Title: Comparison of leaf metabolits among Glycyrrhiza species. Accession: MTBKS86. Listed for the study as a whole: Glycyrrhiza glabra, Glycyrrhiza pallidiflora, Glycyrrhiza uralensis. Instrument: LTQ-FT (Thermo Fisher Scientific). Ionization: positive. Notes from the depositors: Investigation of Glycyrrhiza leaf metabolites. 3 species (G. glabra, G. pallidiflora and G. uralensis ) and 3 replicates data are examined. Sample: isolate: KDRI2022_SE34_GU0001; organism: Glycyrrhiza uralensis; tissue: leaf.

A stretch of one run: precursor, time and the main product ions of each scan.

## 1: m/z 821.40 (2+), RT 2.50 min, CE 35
668.51 [46.07] | 682.35 [43.09] | 683.10 [30.93] | 725.18 [25.37] | 739.08 [47.88] | 804.53 [56.35] | 812.71 [100.00] | 1169.47 [34.91] | 1226.58 [37.43] | 1246.57 [29.00]

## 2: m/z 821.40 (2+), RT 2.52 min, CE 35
682.24 [60.21] | 682.89 [32.74] | 691.07 [35.30] | 733.63 [33.72] | 804.29 [64.75] | 812.73 [100.00] | 1133.56 [34.42] | 1169.49 [43.63] | 1226.57 [57.71] | 1246.62 [37.23]

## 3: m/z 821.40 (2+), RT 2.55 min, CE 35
677.13 [37.04] | 682.52 [100.00] | 739.05 [49.98] | 804.21 [78.17] | 812.50 [65.62] | 813.22 [58.59] | 1133.51 [44.75] | 1169.46 [38.18] | 1226.52 [63.77] | 1246.61 [50.44]

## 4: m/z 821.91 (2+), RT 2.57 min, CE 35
668.36 [39.65] | 682.33 [44.56] | 683.03 [33.59] | 738.87 [33.03] | 804.29 [54.00] | 812.70 [100.00] | 813.59 [43.12] | 1169.56 [37.45] | 1226.52 [37.11] | 1246.54 [31.98]

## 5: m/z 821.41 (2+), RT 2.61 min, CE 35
668.22 [30.71] | 668.97 [29.32] | 682.48 [100.00] | 725.04 [34.77] | 804.43 [57.71] | 812.66 [88.48] | 1133.53 [40.84] | 1169.54 [37.96] | 1226.51 [45.48] | 1246.54 [40.77]

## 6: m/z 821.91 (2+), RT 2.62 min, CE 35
668.54 [43.80] | 682.56 [72.71] | 739.10 [53.96] | 804.27 [66.26] | 812.72 [100.00] | 813.63 [34.18] | 1133.57 [31.27] | 1169.48 [36.89] | 1226.49 [46.36] | 1246.59 [35.82]

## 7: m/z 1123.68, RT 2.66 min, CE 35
863.44 [2.63] | 994.59 [7.70] | 1037.63 [4.11] | 1065.62 [100.00] | 1066.71 [3.16] | 1095.67 [3.94] | 1105.66 [25.17]

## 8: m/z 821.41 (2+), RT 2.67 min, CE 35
668.56 [69.14] | 677.10 [38.94] | 682.52 [93.60] | 739.00 [63.23] | 804.54 [66.60] | 812.70 [100.00] | 1133.43 [37.18] | 1169.58 [41.46] | 1226.51 [47.97] | 1246.59 [54.44]

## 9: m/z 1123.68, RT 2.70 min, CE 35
863.48 [2.07] | 994.58 [6.82] | 1037.64 [4.21] | 1065.63 [100.00] | 1066.61 [3.44] | 1095.64 [3.13] | 1105.66 [24.02]

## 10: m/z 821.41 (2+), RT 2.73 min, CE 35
668.48 [52.10] | 682.26 [57.96] | 690.94 [30.71] | 799.11 [33.54] | 804.55 [39.82] | 812.69 [100.00] | 1133.51 [35.72] | 1169.55 [38.53] | 1226.50 [53.96] | 1246.59 [41.63]

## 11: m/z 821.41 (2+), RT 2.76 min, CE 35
668.55 [65.19] | 677.08 [45.07] | 682.29 [70.75] | 739.03 [62.55] | 804.62 [54.39] | 812.43 [47.44] | 813.07 [100.00] | 1169.43 [55.57] | 1226.52 [56.54] | 1246.68 [49.29]

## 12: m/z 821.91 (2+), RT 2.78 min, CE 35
668.56 [54.98] | 682.54 [83.74] | 738.82 [32.96] | 799.14 [31.42] | 804.40 [45.36] | 812.71 [100.00] | 813.58 [44.90] | 1169.41 [36.89] | 1226.49 [37.35] | 1246.62 [40.84]

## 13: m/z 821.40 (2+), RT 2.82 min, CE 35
668.50 [61.13] | 677.10 [28.39] | 682.56 [91.50] | 739.07 [42.36] | 804.54 [56.59] | 812.70 [100.00] | 1133.60 [37.08] | 1169.51 [41.26] | 1226.48 [50.34] | 1246.60 [33.57]

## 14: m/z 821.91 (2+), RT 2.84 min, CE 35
682.31 [41.16] | 683.00 [41.43] | 739.03 [42.46] | 804.43 [61.91] | 812.77 [100.00] | 813.55 [32.64] | 1133.58 [29.13] | 1169.51 [35.33] | 1226.52 [40.19] | 1246.69 [31.91]

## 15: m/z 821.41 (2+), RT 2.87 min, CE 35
668.52 [63.48] | 682.45 [81.98] | 739.16 [46.90] | 799.17 [30.35] | 804.28 [73.63] | 812.79 [100.00] | 1133.52 [33.37] | 1169.52 [36.08] | 1226.52 [55.81] | 1246.61 [38.43]

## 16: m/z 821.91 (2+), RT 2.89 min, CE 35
668.33 [28.30] | 677.11 [26.44] | 682.29 [39.84] | 682.99 [28.81] | 804.20 [37.74] | 812.79 [100.00] | 1133.53 [29.54] | 1169.55 [33.23] | 1226.54 [36.47] | 1246.57 [25.49]

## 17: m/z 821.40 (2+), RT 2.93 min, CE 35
668.24 [31.62] | 682.52 [70.65] | 725.07 [33.59] | 738.83 [30.00] | 804.32 [58.15] | 812.75 [100.00] | 1133.55 [42.16] | 1169.49 [39.01] | 1226.49 [46.75] | 1246.59 [42.33]

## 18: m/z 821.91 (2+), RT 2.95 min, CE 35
682.26 [70.51] | 682.97 [67.24] | 725.15 [43.02] | 738.98 [52.20] | 804.20 [67.09] | 812.42 [56.25] | 813.14 [100.00] | 1169.54 [43.99] | 1226.59 [51.22] | 1246.56 [55.32]

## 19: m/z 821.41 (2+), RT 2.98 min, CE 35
668.52 [56.98] | 682.59 [90.14] | 725.16 [36.16] | 738.97 [51.37] | 804.20 [58.45] | 812.71 [100.00] | 1133.58 [35.35] | 1169.44 [39.67] | 1226.49 [59.67] | 1246.64 [45.87]

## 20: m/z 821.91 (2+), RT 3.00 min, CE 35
668.29 [32.25] | 669.07 [35.42] | 682.53 [74.27] | 739.02 [35.03] | 804.60 [47.56] | 812.74 [100.00] | 813.57 [32.37] | 1169.50 [28.78] | 1226.49 [38.62] | 1246.60 [33.50]

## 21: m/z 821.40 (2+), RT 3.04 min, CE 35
668.50 [61.47] | 677.21 [32.64] | 682.43 [90.67] | 739.03 [49.37] | 804.37 [77.10] | 812.73 [100.00] | 1133.58 [43.04] | 1169.48 [43.43] | 1226.54 [52.49] | 1246.63 [40.53]

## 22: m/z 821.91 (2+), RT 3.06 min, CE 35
668.55 [52.93] | 682.51 [90.09] | 739.08 [42.02] | 804.26 [53.76] | 812.69 [100.00] | 813.53 [36.08] | 1133.56 [30.32] | 1169.43 [30.10] | 1226.54 [47.88] | 1246.54 [34.28]

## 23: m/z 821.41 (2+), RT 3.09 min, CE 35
668.58 [57.67] | 677.07 [35.25] | 682.45 [79.69] | 738.83 [34.91] | 804.54 [69.78] | 812.73 [100.00] | 1133.58 [34.79] | 1169.55 [45.41] | 1226.51 [52.54] | 1246.55 [43.31]

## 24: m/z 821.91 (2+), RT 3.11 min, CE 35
668.59 [51.03] | 682.37 [48.39] | 683.01 [30.98] | 739.00 [43.46] | 799.24 [31.08] | 804.64 [51.12] | 812.44 [39.65] | 813.25 [100.00] | 1133.54 [37.33] | 1226.54 [35.42]

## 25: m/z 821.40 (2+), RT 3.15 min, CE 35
478.33 [26.68] | 668.49 [61.13] | 682.48 [87.11] | 733.58 [36.23] | 804.23 [65.58] | 812.75 [100.00] | 1133.46 [36.96] | 1169.49 [37.04] | 1226.52 [37.52] | 1246.58 [45.46]

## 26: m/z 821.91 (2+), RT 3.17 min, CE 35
682.33 [51.90] | 683.12 [32.62] | 739.01 [41.85] | 799.18 [27.91] | 804.75 [56.45] | 812.74 [100.00] | 813.56 [28.59] | 1133.50 [26.81] | 1169.51 [36.25] | 1226.52 [38.62]

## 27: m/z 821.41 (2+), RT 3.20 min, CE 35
668.56 [53.81] | 677.11 [34.59] | 682.36 [48.85] | 739.01 [48.12] | 804.54 [52.83] | 812.72 [100.00] | 1133.56 [39.09] | 1169.48 [41.50] | 1226.55 [43.75] | 1246.52 [42.85]

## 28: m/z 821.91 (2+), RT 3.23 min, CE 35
668.34 [33.20] | 669.05 [27.44] | 682.54 [77.49] | 804.32 [65.23] | 812.68 [100.00] | 813.51 [30.27] | 1133.53 [32.01] | 1169.49 [36.74] | 1226.50 [44.17] | 1246.60 [37.06]

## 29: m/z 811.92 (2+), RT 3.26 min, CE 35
666.28 [13.09] | 680.30 [54.30] | 680.91 [22.66] | 723.12 [21.09] | 736.83 [100.00] | 737.50 [59.03] | 788.64 [27.71] | 793.74 [11.52] | 1165.54 [21.89] | 1166.56 [11.51]

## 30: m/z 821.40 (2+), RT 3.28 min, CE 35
668.50 [58.50] | 682.45 [72.80] | 733.55 [27.76] | 739.05 [47.78] | 804.25 [70.70] | 812.69 [100.00] | 1133.54 [32.79] | 1169.52 [41.70] | 1226.49 [48.36] | 1246.60 [41.04]

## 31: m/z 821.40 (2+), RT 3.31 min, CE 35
677.15 [27.69] | 682.56 [65.77] | 691.04 [28.25] | 804.26 [61.77] | 805.03 [28.93] | 812.75 [100.00] | 1133.52 [30.64] | 1169.45 [30.91] | 1226.51 [37.57] | 1246.64 [31.98]

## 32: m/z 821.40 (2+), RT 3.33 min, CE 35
668.52 [63.53] | 677.06 [36.18] | 682.44 [88.04] | 733.60 [42.09] | 739.03 [43.31] | 804.26 [65.38] | 812.73 [100.00] | 1133.53 [32.93] | 1226.49 [48.02] | 1246.60 [38.11]

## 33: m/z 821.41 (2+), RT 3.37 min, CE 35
668.29 [35.45] | 682.24 [54.79] | 733.61 [28.20] | 739.04 [45.70] | 804.60 [41.99] | 812.70 [100.00] | 1133.55 [29.35] | 1169.50 [40.80] | 1226.48 [46.14] | 1246.63 [35.13]

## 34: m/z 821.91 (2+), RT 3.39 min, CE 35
668.54 [61.91] | 677.12 [33.96] | 682.24 [59.57] | 682.90 [45.70] | 804.55 [52.15] | 812.43 [63.13] | 813.13 [100.00] | 1133.57 [34.67] | 1169.41 [31.71] | 1226.50 [50.20]

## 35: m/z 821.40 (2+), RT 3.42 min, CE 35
668.56 [61.38] | 682.47 [87.84] | 733.61 [32.13] | 739.06 [44.63] | 804.51 [64.65] | 812.67 [100.00] | 1133.54 [35.03] | 1169.49 [42.92] | 1226.49 [52.15] | 1246.59 [40.16]

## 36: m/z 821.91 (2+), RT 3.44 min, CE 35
668.63 [95.90] | 682.57 [100.00] | 725.14 [42.36] | 739.00 [62.11] | 804.23 [63.82] | 812.53 [68.26] | 813.19 [99.95] | 1169.61 [52.05] | 1226.51 [62.40] | 1246.63 [45.12]

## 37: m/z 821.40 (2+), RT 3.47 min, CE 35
668.58 [92.09] | 682.23 [98.78] | 739.05 [64.99] | 804.52 [92.77] | 812.43 [81.45] | 813.07 [100.00] | 1133.54 [62.74] | 1169.52 [72.56] | 1226.50 [67.43] | 1246.66 [60.11]

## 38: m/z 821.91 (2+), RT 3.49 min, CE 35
682.29 [58.25] | 683.06 [34.01] | 691.04 [30.93] | 738.98 [46.78] | 804.24 [59.86] | 812.73 [100.00] | 813.62 [31.27] | 1169.50 [33.98] | 1226.51 [42.72] | 1246.65 [34.28]

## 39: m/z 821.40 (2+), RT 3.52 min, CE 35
668.54 [70.07] | 682.49 [100.00] | 739.00 [45.46] | 804.53 [60.89] | 812.43 [54.10] | 813.09 [80.66] | 1133.55 [35.16] | 1169.52 [40.50] | 1226.52 [50.15] | 1246.65 [40.82]

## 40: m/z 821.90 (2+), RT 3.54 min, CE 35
668.58 [52.88] | 682.24 [53.03] | 683.02 [37.43] | 739.06 [41.02] | 804.19 [49.32] | 812.78 [100.00] | 813.57 [32.98] | 1133.52 [30.83] | 1169.51 [38.82] | 1226.53 [34.96]

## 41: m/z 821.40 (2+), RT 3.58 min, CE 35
668.51 [51.17] | 682.53 [81.93] | 691.02 [31.69] | 739.07 [51.42] | 804.27 [67.14] | 812.77 [100.00] | 1133.55 [37.77] | 1169.52 [39.50] | 1226.58 [50.73] | 1246.66 [35.25]

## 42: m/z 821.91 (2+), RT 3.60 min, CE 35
668.49 [58.15] | 682.59 [83.30] | 739.06 [48.14] | 804.28 [45.83] | 805.01 [35.40] | 812.39 [36.43] | 813.08 [100.00] | 1169.46 [35.38] | 1226.48 [36.65] | 1246.58 [37.82]

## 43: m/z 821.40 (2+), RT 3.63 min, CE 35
668.56 [58.25] | 682.47 [90.43] | 733.68 [37.70] | 739.11 [41.82] | 804.29 [59.33] | 812.74 [100.00] | 1133.51 [35.99] | 1169.46 [44.95] | 1226.54 [61.13] | 1246.64 [38.11]

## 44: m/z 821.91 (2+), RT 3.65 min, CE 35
668.27 [32.42] | 669.02 [35.62] | 682.28 [57.52] | 682.96 [50.24] | 733.61 [39.67] | 804.56 [52.69] | 812.75 [100.00] | 813.56 [35.21] | 1169.54 [38.09] | 1226.45 [45.17]

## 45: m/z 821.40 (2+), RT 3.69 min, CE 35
668.54 [57.08] | 682.50 [91.06] | 733.57 [39.18] | 739.02 [51.17] | 804.21 [58.59] | 812.73 [100.00] | 1133.53 [36.47] | 1169.49 [42.11] | 1226.56 [41.50] | 1246.60 [41.06]

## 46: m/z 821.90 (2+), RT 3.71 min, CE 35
668.54 [60.01] | 682.38 [57.76] | 683.13 [37.33] | 733.61 [33.25] | 739.06 [39.84] | 804.26 [53.03] | 812.75 [100.00] | 1133.61 [34.08] | 1226.55 [38.84] | 1246.58 [33.30]

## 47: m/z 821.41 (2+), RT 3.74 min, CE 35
668.54 [72.27] | 677.06 [27.81] | 682.50 [88.57] | 739.05 [54.10] | 804.47 [74.02] | 812.73 [100.00] | 1133.55 [34.72] | 1169.47 [47.53] | 1226.61 [48.14] | 1246.59 [42.38]

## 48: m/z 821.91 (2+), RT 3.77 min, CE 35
669.07 [36.23] | 682.57 [83.59] | 739.00 [44.36] | 804.27 [47.34] | 812.35 [40.77] | 813.09 [100.00] | 1133.54 [37.40] | 1169.47 [38.18] | 1226.53 [40.31] | 1246.59 [42.87]

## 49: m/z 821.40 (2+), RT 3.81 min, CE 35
668.47 [64.84] | 677.15 [37.72] | 682.50 [100.00] | 739.04 [55.47] | 804.21 [76.22] | 812.66 [88.43] | 1133.52 [46.39] | 1169.48 [56.84] | 1226.50 [60.64] | 1246.61 [50.20]

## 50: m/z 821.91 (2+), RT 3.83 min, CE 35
668.64 [47.92] | 682.56 [81.84] | 733.66 [40.84] | 739.11 [43.99] | 804.28 [51.17] | 812.72 [100.00] | 813.58 [34.91] | 1169.47 [39.58] | 1226.52 [40.26] | 1246.61 [38.04]

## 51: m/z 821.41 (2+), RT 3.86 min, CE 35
668.48 [55.81] | 677.08 [29.71] | 682.45 [91.36] | 738.78 [27.88] | 804.52 [55.27] | 812.69 [100.00] | 1133.55 [34.72] | 1169.53 [39.14] | 1226.57 [41.70] | 1246.59 [40.38]

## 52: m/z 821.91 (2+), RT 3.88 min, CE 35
668.26 [25.54] | 682.57 [69.04] | 739.07 [34.99] | 804.28 [45.00] | 805.11 [27.34] | 812.77 [100.00] | 1133.48 [27.91] | 1169.56 [27.42] | 1226.55 [28.54] | 1246.64 [31.52]

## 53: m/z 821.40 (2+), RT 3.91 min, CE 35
668.28 [40.23] | 682.32 [61.82] | 733.59 [34.11] | 738.81 [34.96] | 804.14 [63.04] | 812.72 [100.00] | 1133.54 [38.65] | 1169.55 [41.31] | 1226.60 [46.61] | 1246.60 [37.43]

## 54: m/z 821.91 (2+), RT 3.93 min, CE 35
668.51 [41.46] | 682.29 [38.38] | 683.06 [29.88] | 739.52 [21.45] | 804.63 [37.92] | 812.71 [100.00] | 813.56 [23.57] | 1169.49 [27.71] | 1226.59 [32.74] | 1246.63 [27.05]

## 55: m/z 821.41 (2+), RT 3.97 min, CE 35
668.34 [34.99] | 682.41 [44.31] | 739.05 [40.19] | 799.18 [36.35] | 804.30 [39.09] | 812.41 [47.17] | 813.11 [100.00] | 1133.54 [37.45] | 1169.49 [35.50] | 1226.60 [43.02]

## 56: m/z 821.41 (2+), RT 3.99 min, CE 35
668.55 [60.16] | 682.51 [80.52] | 733.64 [30.05] | 739.07 [43.36] | 804.40 [30.25] | 812.72 [100.00] | 1133.55 [38.28] | 1169.49 [47.17] | 1226.54 [46.09] | 1246.59 [44.46]

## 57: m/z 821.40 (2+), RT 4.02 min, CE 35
668.24 [48.27] | 668.91 [32.76] | 682.56 [77.49] | 733.57 [34.30] | 804.26 [78.32] | 812.69 [100.00] | 1169.47 [48.80] | 1226.55 [55.96] | 1227.59 [30.79] | 1246.55 [49.83]

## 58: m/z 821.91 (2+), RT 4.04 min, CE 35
668.55 [51.03] | 682.58 [76.03] | 799.19 [26.20] | 804.28 [46.53] | 812.36 [31.47] | 813.15 [100.00] | 1133.52 [30.37] | 1169.50 [34.01] | 1226.53 [42.82] | 1246.60 [28.37]

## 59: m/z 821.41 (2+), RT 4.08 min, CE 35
668.58 [60.16] | 682.22 [58.01] | 682.94 [40.48] | 739.06 [49.51] | 804.53 [61.18] | 812.69 [100.00] | 1133.51 [38.94] | 1169.51 [49.58] | 1226.47 [61.77] | 1246.62 [40.99]

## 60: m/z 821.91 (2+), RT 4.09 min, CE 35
668.55 [52.73] | 682.30 [48.61] | 683.03 [37.84] | 725.07 [31.59] | 733.74 [39.84] | 739.04 [41.92] | 804.16 [41.58] | 812.75 [100.00] | 1169.45 [31.57] | 1226.51 [42.46]

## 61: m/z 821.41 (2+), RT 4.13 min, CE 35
668.52 [63.92] | 682.54 [74.51] | 725.09 [30.69] | 739.02 [47.49] | 804.48 [62.40] | 812.69 [100.00] | 1133.56 [40.89] | 1169.49 [54.59] | 1226.48 [46.12] | 1246.58 [49.44]

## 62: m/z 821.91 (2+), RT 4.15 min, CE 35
668.31 [40.38] | 682.22 [61.96] | 682.97 [40.77] | 738.89 [36.89] | 804.60 [60.06] | 812.73 [100.00] | 813.57 [33.15] | 1133.54 [35.30] | 1169.46 [37.62] | 1226.50 [42.94]

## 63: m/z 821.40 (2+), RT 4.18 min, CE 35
668.28 [30.52] | 682.51 [81.30] | 733.57 [32.98] | 738.77 [31.57] | 804.18 [49.85] | 812.70 [100.00] | 1133.56 [35.45] | 1169.51 [36.67] | 1226.54 [46.85] | 1246.59 [38.09]

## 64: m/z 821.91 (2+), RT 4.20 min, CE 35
668.66 [55.47] | 682.53 [79.49] | 739.06 [46.17] | 804.24 [55.62] | 805.03 [30.18] | 812.72 [100.00] | 813.44 [34.50] | 1169.47 [33.52] | 1226.54 [43.16] | 1246.64 [36.67]

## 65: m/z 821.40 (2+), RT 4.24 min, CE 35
668.53 [64.94] | 677.15 [34.03] | 682.22 [61.67] | 682.87 [35.67] | 739.04 [50.68] | 804.46 [78.86] | 812.70 [100.00] | 1169.44 [43.09] | 1226.52 [50.83] | 1246.54 [37.60]

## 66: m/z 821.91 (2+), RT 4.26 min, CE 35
668.55 [53.32] | 682.58 [57.42] | 739.10 [35.06] | 804.27 [45.07] | 812.74 [100.00] | 1133.46 [29.00] | 1169.53 [39.45] | 1226.48 [34.52] | 1227.52 [23.85] | 1246.56 [32.91]

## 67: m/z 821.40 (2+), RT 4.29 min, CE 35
668.54 [77.29] | 682.26 [63.62] | 739.02 [64.31] | 799.11 [40.45] | 804.60 [69.87] | 812.69 [100.00] | 1133.53 [51.32] | 1169.49 [43.41] | 1226.56 [58.69] | 1246.63 [51.81]

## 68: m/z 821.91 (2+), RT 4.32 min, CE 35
668.59 [58.94] | 682.23 [61.57] | 683.06 [43.63] | 739.45 [36.55] | 804.24 [54.30] | 812.74 [100.00] | 813.62 [45.39] | 1169.43 [42.85] | 1226.55 [48.51] | 1246.57 [38.70]

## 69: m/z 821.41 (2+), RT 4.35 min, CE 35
668.34 [38.84] | 682.27 [52.98] | 683.05 [41.87] | 739.07 [45.09] | 804.22 [58.69] | 812.70 [100.00] | 813.43 [39.72] | 1169.48 [31.96] | 1226.49 [45.61] | 1246.58 [33.62]

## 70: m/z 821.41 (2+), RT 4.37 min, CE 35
668.49 [69.63] | 682.49 [97.95] | 739.00 [53.12] | 804.18 [68.16] | 812.69 [100.00] | 1133.52 [43.85] | 1169.47 [47.44] | 1226.55 [58.94] | 1227.55 [43.38] | 1246.61 [42.60]

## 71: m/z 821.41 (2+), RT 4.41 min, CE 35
668.53 [54.05] | 682.47 [85.01] | 739.09 [55.57] | 804.58 [53.86] | 812.48 [61.38] | 813.23 [100.00] | 1133.55 [30.69] | 1169.49 [35.38] | 1226.55 [49.90] | 1246.65 [35.18]

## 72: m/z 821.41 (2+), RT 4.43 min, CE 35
668.55 [64.21] | 682.28 [57.23] | 682.88 [44.85] | 739.01 [57.71] | 804.22 [65.04] | 812.78 [100.00] | 1133.54 [40.60] | 1169.49 [50.29] | 1226.45 [68.60] | 1246.60 [47.27]

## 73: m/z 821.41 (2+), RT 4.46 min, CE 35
668.51 [66.06] | 677.06 [30.76] | 682.49 [74.02] | 739.00 [40.41] | 804.28 [62.45] | 812.67 [100.00] | 1133.53 [35.74] | 1169.52 [42.85] | 1226.56 [54.39] | 1246.57 [45.00]

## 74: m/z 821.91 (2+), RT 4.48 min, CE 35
668.52 [62.50] | 682.55 [95.02] | 738.87 [36.25] | 804.26 [67.63] | 812.34 [46.36] | 813.09 [100.00] | 1133.48 [38.13] | 1169.52 [50.83] | 1226.48 [46.97] | 1246.62 [46.53]

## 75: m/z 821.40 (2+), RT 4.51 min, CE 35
668.59 [53.32] | 682.53 [76.61] | 739.10 [41.55] | 804.62 [58.98] | 812.73 [100.00] | 813.51 [45.12] | 1133.54 [29.17] | 1169.52 [35.72] | 1226.48 [38.82] | 1246.65 [33.59]

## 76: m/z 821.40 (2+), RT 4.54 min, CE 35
668.48 [61.04] | 682.46 [99.71] | 725.08 [31.08] | 739.00 [45.24] | 804.17 [65.33] | 812.77 [100.00] | 1133.52 [43.43] | 1169.39 [46.83] | 1226.57 [58.01] | 1246.59 [41.11]

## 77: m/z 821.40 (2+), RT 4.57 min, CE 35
668.48 [67.87] | 682.42 [91.11] | 739.04 [55.18] | 799.13 [40.50] | 804.55 [84.96] | 813.16 [100.00] | 1133.55 [46.78] | 1169.52 [41.38] | 1226.53 [77.39] | 1246.61 [43.80]

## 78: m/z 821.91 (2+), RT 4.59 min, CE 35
668.57 [54.00] | 682.52 [65.23] | 739.03 [42.58] | 804.22 [45.29] | 812.72 [100.00] | 813.58 [38.21] | 1133.58 [31.20] | 1169.42 [34.52] | 1226.49 [40.77] | 1246.57 [29.32]

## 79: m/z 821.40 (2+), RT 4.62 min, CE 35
668.55 [68.60] | 682.44 [85.74] | 733.58 [33.23] | 739.05 [39.87] | 804.24 [67.48] | 812.69 [100.00] | 1133.51 [47.17] | 1169.52 [42.99] | 1226.53 [45.92] | 1246.66 [45.83]

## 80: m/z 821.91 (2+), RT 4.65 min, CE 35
668.57 [58.50] | 682.33 [50.83] | 739.64 [35.47] | 804.64 [40.55] | 812.75 [100.00] | 813.59 [33.59] | 1133.53 [34.72] | 1169.44 [35.45] | 1226.52 [39.28] | 1246.56 [32.30]

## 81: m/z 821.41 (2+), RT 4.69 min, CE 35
668.47 [80.91] | 682.27 [96.19] | 738.84 [50.59] | 804.67 [72.71] | 812.40 [57.76] | 813.15 [100.00] | 1133.58 [55.66] | 1169.43 [55.37] | 1226.52 [60.30] | 1246.64 [53.37]

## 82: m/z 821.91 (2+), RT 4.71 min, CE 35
668.33 [29.74] | 682.29 [41.09] | 683.01 [33.72] | 738.83 [28.03] | 804.56 [47.66] | 812.68 [100.00] | 813.64 [34.84] | 1133.49 [28.69] | 1169.48 [36.33] | 1226.58 [35.35]

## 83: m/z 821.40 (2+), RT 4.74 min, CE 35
668.53 [73.83] | 682.42 [93.26] | 733.70 [33.91] | 739.01 [50.83] | 804.44 [72.85] | 812.68 [100.00] | 1133.52 [37.35] | 1169.49 [47.29] | 1226.45 [62.74] | 1246.61 [37.57]

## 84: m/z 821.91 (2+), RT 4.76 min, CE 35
668.34 [43.41] | 682.56 [79.25] | 739.08 [42.60] | 804.19 [51.76] | 812.45 [56.49] | 813.16 [100.00] | 1133.55 [34.91] | 1169.52 [39.97] | 1226.57 [40.33] | 1246.60 [34.01]

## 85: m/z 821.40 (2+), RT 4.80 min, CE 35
668.52 [43.48] | 682.32 [39.77] | 682.96 [27.00] | 804.21 [40.48] | 804.99 [28.56] | 812.76 [100.00] | 813.57 [28.17] | 1133.49 [27.10] | 1169.50 [29.79] | 1226.56 [33.72]

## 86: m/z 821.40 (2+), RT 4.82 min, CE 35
668.51 [72.36] | 682.23 [67.29] | 682.86 [48.32] | 690.99 [46.19] | 804.26 [82.91] | 812.37 [50.24] | 813.02 [100.00] | 1169.49 [50.24] | 1226.52 [66.21] | 1246.58 [48.22]

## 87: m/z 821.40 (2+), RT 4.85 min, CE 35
668.48 [57.96] | 682.55 [83.79] | 725.07 [28.86] | 739.12 [32.40] | 804.26 [61.62] | 812.74 [100.00] | 1133.62 [31.25] | 1169.50 [36.28] | 1226.45 [43.16] | 1246.59 [42.60]

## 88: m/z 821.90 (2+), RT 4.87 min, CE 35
677.13 [28.32] | 682.58 [68.75] | 739.10 [39.21] | 804.23 [48.58] | 805.08 [30.44] | 812.71 [100.00] | 813.57 [33.40] | 1169.57 [32.32] | 1226.54 [42.41] | 1246.66 [33.15]

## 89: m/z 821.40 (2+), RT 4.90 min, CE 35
668.52 [60.99] | 682.53 [100.00] | 739.05 [53.03] | 799.19 [38.28] | 804.28 [52.15] | 812.70 [91.80] | 1133.54 [39.48] | 1169.49 [46.88] | 1226.47 [50.88] | 1246.60 [44.90]

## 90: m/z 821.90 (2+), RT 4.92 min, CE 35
668.59 [58.20] | 682.55 [84.03] | 739.04 [42.97] | 804.27 [48.02] | 805.08 [33.79] | 812.74 [100.00] | 1133.54 [30.76] | 1169.54 [33.23] | 1226.56 [36.25] | 1246.58 [31.25]

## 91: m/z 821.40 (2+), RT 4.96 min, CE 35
668.32 [51.07] | 677.06 [41.02] | 682.49 [82.96] | 738.85 [41.99] | 799.13 [38.62] | 804.63 [65.87] | 812.67 [100.00] | 1169.51 [52.54] | 1226.48 [48.14] | 1246.60 [48.49]

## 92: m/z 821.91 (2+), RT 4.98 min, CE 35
668.61 [53.61] | 682.29 [46.70] | 682.96 [36.79] | 690.98 [26.98] | 804.21 [53.47] | 812.76 [100.00] | 813.55 [31.37] | 1169.51 [40.26] | 1226.50 [38.84] | 1246.53 [35.01]

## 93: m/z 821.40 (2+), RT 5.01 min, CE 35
668.55 [49.80] | 682.44 [100.00] | 739.07 [50.68] | 804.34 [60.25] | 812.46 [45.85] | 813.07 [55.66] | 1133.48 [36.25] | 1169.49 [51.27] | 1226.53 [49.78] | 1246.56 [45.04]

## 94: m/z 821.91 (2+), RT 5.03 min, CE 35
668.52 [60.99] | 682.65 [98.44] | 739.13 [40.48] | 804.17 [50.88] | 805.00 [36.18] | 812.45 [45.36] | 813.11 [100.00] | 1169.46 [40.21] | 1226.48 [49.10] | 1246.61 [35.21]

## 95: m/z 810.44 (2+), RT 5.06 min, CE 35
666.06 [17.55] | 680.00 [59.62] | 722.55 [15.37] | 736.50 [100.00] | 788.05 [20.10] | 793.57 [6.74] | 1065.50 [10.66] | 1164.57 [22.73] | 1165.58 [7.66] | 1221.57 [10.00]

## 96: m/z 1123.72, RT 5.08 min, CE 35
863.60 [3.02] | 898.53 [2.31] | 994.61 [8.43] | 1037.68 [3.84] | 1065.64 [100.00] | 1066.73 [7.10] | 1095.62 [3.32] | 1105.66 [26.05] | 1106.58 [2.18]

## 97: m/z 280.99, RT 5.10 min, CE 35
239.80 [100.00] | 252.99 [2.08] | 257.51 [7.17]

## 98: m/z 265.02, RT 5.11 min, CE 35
223.94 [100.00] | 241.34 [2.64] | 241.94 [14.64]

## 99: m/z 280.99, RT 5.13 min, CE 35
235.04 [3.25] | 237.04 [2.84] | 239.31 [11.04] | 239.96 [100.00] | 245.09 [2.20] | 253.05 [2.08] | 257.58 [7.23] | 260.22 [2.11]

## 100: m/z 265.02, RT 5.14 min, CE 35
223.93 [100.00] | 241.74 [19.25]
